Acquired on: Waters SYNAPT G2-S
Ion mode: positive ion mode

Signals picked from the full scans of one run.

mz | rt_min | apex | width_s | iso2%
360.128 | 8.22 | 1.5e3 | 5 | -
317.170 | 8.22 | 1.5e3 | 4 | -
247.129 | 8.22 | 7.7e2 | 8 | -
194.117 | 8.22 | 6.7e2 | 9 | -
148.060 | 8.22 | 6.7e2 | 16 | -
228.119 | 8.22 | 5.7e2 | 9 | -
384.150 | 8.23 | 1.9e3 | 6 | -
347.156 | 8.23 | 7.1e2 | 4 | -
248.087 | 8.23 | 5.1e2 | 6 | -
318.167 | 8.23 | 5.1e2 | 16 | -
653.130 | 8.23 | 4.8e2 | 5 | -
319.161 | 8.25 | 2.5e3 | 5 | -
292.102 | 8.25 | 1.1e3 | 6 | -
311.123 | 8.25 | 1.0e3 | 5 | -
324.034 | 8.25 | 9.4e2 | 5 | -
320.166 | 8.25 | 9.2e2 | 4 | -
204.032 | 8.25 | 8.0e2 | 6 | -
352.184 | 8.25 | 6.5e2 | 9 | -
339.155 | 8.25 | 6.1e2 | 5 | -
199.071 | 8.25 | 4.9e2 | 6 | -
279.136 | 8.25 | 4.7e2 | 28 | -
447.091 | 8.27 | 2.0e3 | 6 | -
213.087 | 8.27 | 1.7e3 | 15 | -
223.119 | 8.27 | 1.3e3 | 5 | -
298.121 | 8.27 | 1.3e3 | 16 | 19
258.097 | 8.27 | 1.2e3 | 5 | -
333.164 | 8.27 | 1.2e3 | 13 | -
340.010 | 8.27 | 1.0e3 | 5 | -
244.165 | 8.27 | 6.6e2 | 8 | -
195.076 | 8.27 | 6.1e2 | 22 | -
452.204 | 8.27 | 5.9e2 | 7 | -
276.107 | 8.27 | 5.3e2 | 5 | -
267.032 | 8.27 | 5.2e2 | 10 | -
324.154 | 8.27 | 4.8e2 | 12 | -
232.101 | 8.27 | 4.8e2 | 13 | -
177.066 | 8.28 | 5.0e2 | 5 | -
199.060 | 8.30 | 2.2e3 | 6 | -
179.070 | 8.30 | 2.2e3 | 6 | -
351.175 | 8.30 | 1.7e3 | 20 | -
110.071 | 8.30 | 1.5e3 | 9 | -
129.066 | 8.30 | 1.1e3 | 7 | -
387.223 | 8.30 | 6.9e2 | 6 | -
111.055 | 8.30 | 6.6e2 | 8 | -
281.150 | 8.30 | 6.0e2 | 14 | -
180.076 | 8.30 | 5.6e2 | 12 | -
487.101 | 8.30 | 4.7e2 | 8 | -
275.134 | 8.30 | 4.7e2 | 6 | -
210.087 | 8.32 | 2.3e3 | 7 | -
217.071 | 8.32 | 1.6e3 | 6 | -
156.076 | 8.32 | 1.2e3 | 18 | -
639.115 | 8.32 | 8.3e2 | 5 | -
181.108 | 8.32 | 6.6e2 | 6 | -
203.055 | 8.32 | 6.6e2 | 6 | -
377.164 | 8.32 | 6.4e2 | 5 | -
164.081 | 8.32 | 5.9e2 | 8 | -
115.039 | 8.32 | 5.8e2 | 6 | -
463.086 | 8.32 | 5.2e2 | 4 | -
388.219 | 8.32 | 4.8e2 | 4 | -
166.086 | 8.36 | 1.1e3 | 8 | -
315.129 | 8.36 | 8.5e2 | 10 | -
309.144 | 8.36 | 6.8e2 | 11 | -
745.267 | 8.36 | 6.1e2 | 20 | -
252.053 | 8.36 | 5.9e2 | 13 | -
327.155 | 8.36 | 5.8e2 | 12 | -
488.080 | 8.36 | 5.4e2 | 11 | -
242.113 | 8.36 | 5.1e2 | 16 | -
180.102 | 8.36 | 5.0e2 | 44 | -
323.125 | 8.36 | 4.9e2 | 16 | -
813.373 | 8.36 | 4.8e2 | 7 | -
281.123 | 8.36 | 4.8e2 | 7 | -
311.124 | 8.38 | 2.7e3 | 5 | -
304.156 | 8.38 | 1.2e3 | 11 | -
310.175 | 8.38 | 1.1e3 | 29 | -
455.114 | 8.38 | 1.0e3 | 6 | -
320.170 | 8.38 | 8.8e2 | 6 | -
122.071 | 8.38 | 8.5e2 | 6 | -
439.141 | 8.38 | 8.5e2 | 6 | -
280.139 | 8.38 | 6.9e2 | 16 | -
324.128 | 8.38 | 6.7e2 | 12 | -
233.113 | 8.38 | 6.1e2 | 6 | -
242.065 | 8.38 | 5.4e2 | 5 | -
487.505 | 8.38 | 4.9e2 | 25 | -
381.151 | 8.38 | 4.9e2 | 9 | -
471.181 | 8.38 | 4.8e2 | 21 | -
384.151 | 8.40 | 2.5e3 | 4 | -
162.112 | 8.40 | 1.3e3 | 30 | -
334.337 | 8.40 | 1.3e3 | 33 | -
114.066 | 8.40 | 1.2e3 | 16 | -
198.037 | 8.40 | 1.1e3 | 4 | -
487.158 | 8.40 | 8.1e2 | 18 | -
573.193 | 8.40 | 6.5e2 | 16 | -
184.060 | 8.40 | 6.0e2 | 21 | -
379.084 | 8.40 | 5.7e2 | 16 | -
295.103 | 8.40 | 5.6e2 | 12 | -
410.167 | 8.42 | 2.2e3 | 8 | -
376.195 | 8.42 | 1.7e3 | 5 | -
385.149 | 8.42 | 1.2e3 | 11 | -
240.268 | 8.42 | 1.2e3 | 83 | -
381.079 | 8.42 | 1.1e3 | 6 | -
244.140 | 8.42 | 1.0e3 | 9 | -
299.109 | 8.42 | 1.0e3 | 18 | -
343.062 | 8.42 | 9.5e2 | 7 | -
138.055 | 8.42 | 8.5e2 | 45 | -
285.071 | 8.42 | 7.1e2 | 12 | -
724.336 | 8.42 | 7.0e2 | 16 | -
310.139 | 8.42 | 7.0e2 | 30 | -
395.058 | 8.42 | 5.9e2 | 10 | -
292.134 | 8.42 | 5.1e2 | 8 | -
357.172 | 8.42 | 4.9e2 | 4 | -
298.099 | 8.42 | 4.8e2 | 7 | -
527.157 | 8.43 | 1.5e3 | 7 | -
543.130 | 8.43 | 1.5e3 | 7 | -
325.112 | 8.43 | 1.2e3 | 8 | -
134.045 | 8.43 | 9.9e2 | 6 | -
329.061 | 8.43 | 9.2e2 | 8 | -
284.331 | 8.43 | 8.9e2 | 66 | -
163.060 | 8.43 | 8.6e2 | 15 | -
131.045 | 8.43 | 6.0e2 | 9 | -
186.076 | 8.43 | 5.1e2 | 18 | -
267.061 | 8.43 | 5.1e2 | 7 | -
319.150 | 8.43 | 5.0e2 | 5 | -
502.192 | 8.43 | 4.8e2 | 5 | -
347.072 | 8.45 | 2.4e3 | 7 | -
140.034 | 8.45 | 2.0e3 | 5 | -
240.087 | 8.45 | 1.9e3 | 5 | -
145.050 | 8.45 | 1.7e3 | 8 | -
127.039 | 8.45 | 1.5e3 | 12 | -
323.160 | 8.45 | 1.5e3 | 5 | -
355.073 | 8.45 | 1.5e3 | 4 | -
122.024 | 8.45 | 9.8e2 | 5 | -
368.180 | 8.45 | 8.8e2 | 6 | -
722.393 | 8.45 | 8.5e2 | 7 | -
258.144 | 8.45 | 7.6e2 | 10 | -
321.081 | 8.45 | 7.2e2 | 12 | -
256.095 | 8.45 | 7.0e2 | 4 | -
357.166 | 8.45 | 6.0e2 | 4 | -
273.155 | 8.45 | 5.7e2 | 17 | -
339.090 | 8.45 | 5.5e2 | 12 | -
218.102 | 8.45 | 5.5e2 | 9 | -
611.186 | 8.45 | 5.2e2 | 27 | -
317.169 | 8.45 | 5.1e2 | 5 | -
430.170 | 8.47 | 2.6e3 | 5 | -
270.064 | 8.47 | 2.0e3 | 14 | -
482.150 | 8.47 | 1.7e3 | 6 | -
195.112 | 8.47 | 1.7e3 | 6 | -
503.079 | 8.47 | 1.3e3 | 6 | -
370.135 | 8.47 | 1.1e3 | 6 | -
281.111 | 8.47 | 9.7e2 | 8 | -
303.071 | 8.47 | 9.7e2 | 5 | -
450.126 | 8.47 | 9.3e2 | 6 | -
432.116 | 8.47 | 7.5e2 | 14 | -
295.130 | 8.47 | 7.3e2 | 10 | -
659.230 | 8.47 | 6.6e2 | 23 | -
168.102 | 8.47 | 6.3e2 | 5 | -
112.076 | 8.47 | 6.2e2 | 6 | -
469.254 | 8.48 | 1.8e3 | 5 | -
362.369 | 8.48 | 1.0e3 | 34 | -
272.113 | 8.48 | 9.5e2 | 4 | -
487.104 | 8.48 | 8.3e2 | 6 | -
292.140 | 8.48 | 5.9e2 | 10 | -
349.075 | 8.48 | 5.8e2 | 8 | -
191.070 | 8.48 | 5.0e2 | 16 | -
113.023 | 8.48 | 4.9e2 | 9 | -
342.118 | 8.50 | 2.0e3 | 21 | -
491.079 | 8.50 | 1.4e3 | 13 | -
486.502 | 8.50 | 1.1e3 | 80 | -
142.050 | 8.50 | 7.9e2 | 8 | -
232.140 | 8.50 | 7.6e2 | 14 | -
233.116 | 8.50 | 7.5e2 | 13 | -
426.222 | 8.50 | 7.5e2 | 16 | -
100.039 | 8.50 | 7.2e2 | 9 | -
227.091 | 8.50 | 7.1e2 | 12 | -
760.218 | 8.52 | 2.0e3 | 87 | 30
475.105 | 8.52 | 1.1e3 | 9 | -
351.186 | 8.52 | 7.0e2 | 7 | -
199.021 | 8.52 | 6.5e2 | 13 | -
584.265 | 8.52 | 5.9e2 | 21 | -
149.059 | 8.52 | 5.4e2 | 15 | -
353.068 | 8.52 | 5.3e2 | 12 | -
330.118 | 8.54 | 1.9e3 | 13 | -
320.170 | 8.54 | 1.5e3 | 5 | -
329.145 | 8.54 | 1.5e3 | 6 | -
154.050 | 8.54 | 1.3e3 | 6 | -
162.076 | 8.54 | 1.3e3 | 7 | -
813.372 | 8.54 | 9.1e2 | 4 | -
421.144 | 8.54 | 9.0e2 | 7 | -
401.121 | 8.54 | 8.9e2 | 21 | -
246.116 | 8.54 | 7.8e2 | 7 | -
233.111 | 8.54 | 7.5e2 | 3 | -
268.299 | 8.54 | 7.4e2 | 33 | -
310.136 | 8.54 | 6.3e2 | 9 | -
372.129 | 8.54 | 5.9e2 | 11 | -
292.128 | 8.54 | 5.0e2 | 16 | -
810.376 | 8.54 | 5.0e2 | 18 | -
144.066 | 8.55 | 2.4e3 | 6 | -
397.052 | 8.55 | 2.0e3 | 4 | -
137.060 | 8.55 | 1.7e3 | 6 | -
330.081 | 8.55 | 1.6e3 | 5 | -
245.149 | 8.55 | 1.3e3 | 16 | -
184.108 | 8.55 | 1.1e3 | 13 | -
315.084 | 8.55 | 1.0e3 | 31 | -
255.104 | 8.55 | 8.9e2 | 11 | -
154.086 | 8.55 | 8.2e2 | 18 | -
242.064 | 8.55 | 7.0e2 | 7 | -
132.077 | 8.55 | 6.3e2 | 6 | -
443.129 | 8.55 | 6.1e2 | 5 | -
494.147 | 8.55 | 6.0e2 | 10 | -
302.137 | 8.55 | 5.9e2 | 12 | -
481.142 | 8.55 | 5.8e2 | 4 | -
625.293 | 8.55 | 5.7e2 | 20 | -
249.108 | 8.55 | 5.4e2 | 5 | -
293.170 | 8.55 | 5.4e2 | 14 | -
136.039 | 8.55 | 5.4e2 | 15 | -
355.184 | 8.55 | 4.9e2 | 5 | -
339.154 | 8.55 | 4.7e2 | 24 | -
178.950 | 8.57 | 2.3e3 | 7 | -
514.533 | 8.57 | 1.7e3 | 40 | -
381.078 | 8.57 | 1.2e3 | 5 | -
205.052 | 8.57 | 1.1e3 | 6 | -
313.114 | 8.57 | 9.3e2 | 4 | -
401.119 | 8.57 | 9.1e2 | 34 | -
227.139 | 8.57 | 7.2e2 | 14 | -
284.131 | 8.57 | 6.1e2 | 10 | -
217.154 | 8.57 | 5.5e2 | 20 | -
280.097 | 8.57 | 5.1e2 | 10 | -
638.300 | 8.57 | 5.1e2 | 25 | -
573.196 | 8.57 | 4.9e2 | 8 | -
458.471 | 8.59 | 1.9e3 | 111 | -
370.134 | 8.59 | 1.9e3 | 5 | -
329.047 | 8.59 | 1.8e3 | 6 | -
232.118 | 8.59 | 1.6e3 | 7 | -
749.281 | 8.59 | 1.3e3 | 5 | -
204.087 | 8.59 | 1.0e3 | 9 | -
187.144 | 8.59 | 9.9e2 | 12 | -
447.091 | 8.59 | 9.4e2 | 4 | -
271.060 | 8.59 | 9.2e2 | 6 | -
263.160 | 8.59 | 9.0e2 | 16 | -
242.103 | 8.59 | 7.6e2 | 9 | -
349.172 | 8.59 | 6.6e2 | 5 | -
489.171 | 8.59 | 5.1e2 | 12 | -
342.167 | 8.59 | 5.0e2 | 11 | -
688.198 | 8.59 | 4.9e2 | 23 | -
429.186 | 8.59 | 4.8e2 | 10 | -
457.110 | 8.60 | 1.0e3 | 5 | -
136.062 | 8.60 | 1.0e3 | 30 | -
306.112 | 8.60 | 9.5e2 | 9 | -
243.097 | 8.60 | 8.8e2 | 31 | -
346.113 | 8.60 | 8.4e2 | 8 | -
112.076 | 8.60 | 8.3e2 | 6 | -
483.243 | 8.60 | 8.0e2 | 11 | -
385.146 | 8.60 | 5.7e2 | 14 | -
381.147 | 8.60 | 5.5e2 | 32 | -
552.177 | 8.63 | 9.3e2 | 5 | -
353.072 | 8.63 | 8.5e2 | 9 | -
219.097 | 8.63 | 7.3e2 | 7 | -
296.160 | 8.63 | 7.2e2 | 17 | -
129.018 | 8.63 | 6.8e2 | 5 | -
141.018 | 8.65 | 2.1e3 | 6 | -
315.129 | 8.65 | 1.6e3 | 5 | -
279.154 | 8.65 | 1.4e3 | 22 | -
722.393 | 8.65 | 1.2e3 | 7 | -
546.215 | 8.65 | 8.8e2 | 5 | -
687.200 | 8.65 | 7.2e2 | 51 | -
396.212 | 8.65 | 6.4e2 | 13 | -
187.072 | 8.65 | 5.1e2 | 29 | -
227.064 | 8.67 | 7.6e2 | 7 | -
253.154 | 8.67 | 7.3e2 | 32 | -
210.076 | 8.67 | 5.2e2 | 18 | -
130.050 | 8.68 | 1.2e3 | 13 | -
320.035 | 8.68 | 8.1e2 | 5 | -
279.133 | 8.68 | 7.1e2 | 18 | -
235.020 | 8.68 | 5.5e2 | 5 | -
760.228 | 8.70 | 1.2e3 | 4 | -
382.197 | 8.70 | 7.0e2 | 6 | -
226.071 | 8.72 | 2.2e3 | 5 | -
246.097 | 8.72 | 1.1e3 | 7 | -
156.065 | 8.72 | 9.8e2 | 45 | -
215.138 | 8.72 | 9.8e2 | 6 | -
228.098 | 8.72 | 9.6e2 | 22 | -
262.103 | 8.72 | 8.5e2 | 16 | -
237.160 | 8.72 | 8.5e2 | 9 | -
243.134 | 8.72 | 4.7e2 | 26 | -
298.102 | 8.74 | 9.6e2 | 12 | -
292.102 | 8.74 | 7.8e2 | 18 | -
368.180 | 8.75 | 1.1e3 | 9 | -
338.086 | 8.75 | 1.1e3 | 4 | -
543.238 | 8.75 | 5.8e2 | 12 | -
162.055 | 8.75 | 5.5e2 | 12 | -
695.232 | 8.77 | 1.7e3 | 5 | -
338.144 | 8.77 | 1.4e3 | 19 | -
280.099 | 8.77 | 8.1e2 | 7 | -
384.092 | 8.77 | 7.8e2 | 10 | -
527.198 | 8.77 | 7.2e2 | 9 | -
319.150 | 8.80 | 1.4e3 | 5 | -
225.123 | 8.80 | 1.0e3 | 17 | -
273.143 | 8.80 | 7.2e2 | 8 | -
365.104 | 8.80 | 6.0e2 | 19 | -
276.108 | 8.80 | 5.0e2 | 6 | -
761.218 | 8.82 | 9.0e2 | 11 | -
292.105 | 8.82 | 6.9e2 | 7 | -
294.118 | 8.82 | 6.6e2 | 7 | -
231.098 | 8.84 | 1.6e3 | 5 | -
533.218 | 8.84 | 5.0e2 | 4 | -
217.082 | 8.86 | 1.6e3 | 6 | -
235.092 | 8.86 | 1.0e3 | 5 | -
144.066 | 8.86 | 9.1e2 | 6 | -
289.151 | 8.86 | 8.4e2 | 18 | -
284.085 | 8.86 | 8.2e2 | 13 | -
244.093 | 8.86 | 7.9e2 | 8 | -
270.064 | 8.86 | 7.1e2 | 9 | -
322.149 | 8.86 | 6.5e2 | 13 | -
173.111 | 8.86 | 4.8e2 | 10 | -
254.150 | 8.87 | 1.3e3 | 12 | -
173.056 | 8.87 | 6.2e2 | 7 | -
195.026 | 8.87 | 5.5e2 | 9 | -
151.983 | 8.90 | 2.6e3 | 8 | -
496.128 | 8.90 | 2.2e3 | 8 | -
295.150 | 8.90 | 2.2e3 | 12 | -
254.077 | 8.90 | 2.1e3 | 6 | -
253.093 | 8.90 | 1.7e3 | 7 | -
213.049 | 8.90 | 1.2e3 | 5 | -
342.140 | 8.90 | 1.1e3 | 8 | -
122.027 | 8.90 | 9.4e2 | 8 | -
259.129 | 8.90 | 8.8e2 | 11 | -
303.070 | 8.90 | 8.6e2 | 10 | -
610.281 | 8.90 | 8.4e2 | 12 | -
504.192 | 8.90 | 6.5e2 | 15 | -
745.197 | 8.90 | 6.3e2 | 7 | -
156.076 | 8.90 | 5.9e2 | 15 | -
133.097 | 8.92 | 2.4e3 | 9 | -
343.123 | 8.92 | 2.0e3 | 15 | -
158.092 | 8.92 | 1.5e3 | 8 | -
115.087 | 8.92 | 1.5e3 | 11 | -
127.039 | 8.92 | 8.9e2 | 12 | -
487.162 | 8.92 | 8.8e2 | 8 | -
238.155 | 8.92 | 5.4e2 | 14 | -
566.301 | 8.92 | 4.8e2 | 10 | -
163.060 | 8.94 | 2.7e3 | 15 | -
260.087 | 8.94 | 1.9e3 | 6 | -
274.103 | 8.94 | 1.7e3 | 14 | -
114.066 | 8.94 | 1.4e3 | 6 | -
130.086 | 8.94 | 1.2e3 | 41 | -
480.133 | 8.94 | 9.5e2 | 6 | -
568.152 | 8.94 | 9.1e2 | 5 | -
242.077 | 8.94 | 7.8e2 | 6 | -
829.369 | 8.94 | 6.0e2 | 5 | -
348.070 | 8.94 | 5.1e2 | 4 | -
120.011 | 8.94 | 5.0e2 | 16 | -
145.050 | 8.95 | 1.7e3 | 10 | -
374.129 | 8.95 | 1.6e3 | 5 | -
278.123 | 8.95 | 1.3e3 | 4 | -
354.139 | 8.95 | 8.8e2 | 13 | -
225.087 | 8.95 | 8.1e2 | 6 | -
236.055 | 8.95 | 7.0e2 | 3 | -
278.087 | 8.95 | 6.8e2 | 12 | -
284.079 | 8.95 | 6.6e2 | 4 | -
146.045 | 8.95 | 6.1e2 | 6 | -
379.181 | 8.95 | 5.8e2 | 18 | -
275.134 | 8.95 | 5.5e2 | 12 | -
256.093 | 8.95 | 5.4e2 | 8 | -
159.029 | 8.95 | 5.2e2 | 3 | -
259.140 | 8.95 | 4.9e2 | 13 | -
321.081 | 8.97 | 8.0e2 | 6 | -
515.143 | 8.99 | 1.1e3 | 7 | -
364.063 | 9.00 | 1.2e3 | 6 | -
728.925 | 9.00 | 7.8e2 | 14 | -
755.517 | 9.00 | 6.8e2 | 4 | -
228.072 | 9.00 | 6.3e2 | 4 | -
262.139 | 9.00 | 5.2e2 | 4 | -
190.048 | 9.00 | 5.1e2 | 5 | -
575.975 | 9.02 | 1.2e3 | 8 | -
522.201 | 9.02 | 1.1e3 | 20 | -
230.995 | 9.02 | 1.1e3 | 10 | -
690.968 | 9.02 | 8.9e2 | 11 | -
365.012 | 9.02 | 8.6e2 | 10 | -
460.981 | 9.02 | 8.4e2 | 9 | -
826.984 | 9.02 | 7.4e2 | 4 | -
593.501 | 9.02 | 7.2e2 | 8 | -
765.993 | 9.02 | 7.0e2 | 7 | -
708.491 | 9.02 | 6.7e2 | 6 | -
709.492 | 9.02 | 5.3e2 | 6 | -
536.005 | 9.02 | 5.3e2 | 8 | -
613.931 | 9.02 | 5.2e2 | 13 | -
651.997 | 9.02 | 4.8e2 | 6 | -
650.997 | 9.04 | 6.2e2 | 8 | -
375.222 | 9.04 | 5.4e2 | 6 | -
730.087 | 9.04 | 5.3e2 | 6 | -
686.210 | 9.04 | 5.0e2 | 7 | -
718.461 | 9.04 | 5.0e2 | 6 | -
250.017 | 9.06 | 7.0e2 | 8 | -
823.490 | 9.06 | 4.9e2 | 8 | -
766.991 | 9.07 | 5.0e2 | 9 | -
843.915 | 9.07 | 4.7e2 | 8 | -
295.149 | 9.09 | 2.4e3 | 6 | -
259.128 | 9.09 | 6.5e2 | 7 | -
603.465 | 9.09 | 5.0e2 | 8 | -
712.949 | 9.12 | 7.8e2 | 13 | -
120.012 | 9.12 | 6.0e2 | 9 | -
566.805 | 9.14 | 5.5e2 | 5 | -
363.166 | 9.17 | 1.1e3 | 6 | -
